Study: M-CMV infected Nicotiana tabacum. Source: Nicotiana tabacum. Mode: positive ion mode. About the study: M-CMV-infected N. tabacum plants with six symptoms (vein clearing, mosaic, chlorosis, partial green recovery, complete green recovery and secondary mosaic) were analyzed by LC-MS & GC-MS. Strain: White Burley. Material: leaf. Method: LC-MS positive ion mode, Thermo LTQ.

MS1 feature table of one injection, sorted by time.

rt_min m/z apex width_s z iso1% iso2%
0.57 188.0 3.1e4 7 - - -
0.57 355.4 2.9e4 2 - - -
0.57 991.7 2.9e4 2 - - -
0.57 437.5 2.9e4 4 - - -
0.57 913.6 2.8e4 2 - - -
0.57 645.8 2.7e4 4 - - -
0.57 906.0 2.7e4 3 - - -
0.57 564.8 2.6e4 5 - - -
0.57 498.6 2.6e4 6 - - -
0.57 587.8 2.6e4 4 - - -
0.57 876.5 2.5e4 3 - - -
0.57 566.0 2.5e4 6 - - -
0.57 414.5 2.4e4 2 - - -
0.57 566.8 2.4e4 7 - - -
0.57 655.1 2.3e4 4 - - -
0.57 781.8 2.3e4 6 - - -
0.57 638.9 2.1e4 4 - - -
0.57 856.1 2.1e4 4 - - -
0.57 516.0 2.0e4 4 - - -
0.57 826.2 2.0e4 4 - - -
0.57 755.5 2.0e4 5 - - -
0.57 895.0 1.9e4 5 - - -
0.57 676.1 1.9e4 5 - - -
0.57 748.8 1.8e4 8 - - -
0.57 320.7 1.6e4 6 - - -
0.58 263.9 6.9e4 6 - - -
0.58 254.6 6.1e4 2 - - -
0.58 195.8 4.7e4 5 - - -
0.58 346.7 4.5e4 7 - - -
0.58 533.1 3.6e4 6 - - -
0.58 726.8 3.5e4 2 - - -
0.58 569.2 3.5e4 5 - - -
0.58 161.0 3.2e4 6 - - -
0.58 349.8 3.0e4 6 - - -
0.58 189.8 3.0e4 5 - - -
0.58 292.6 2.9e4 3 - - -
0.58 415.3 2.8e4 5 - - -
0.58 817.6 2.8e4 5 - - -
0.58 559.1 2.8e4 7 - - -
0.58 380.2 2.8e4 3 - - -
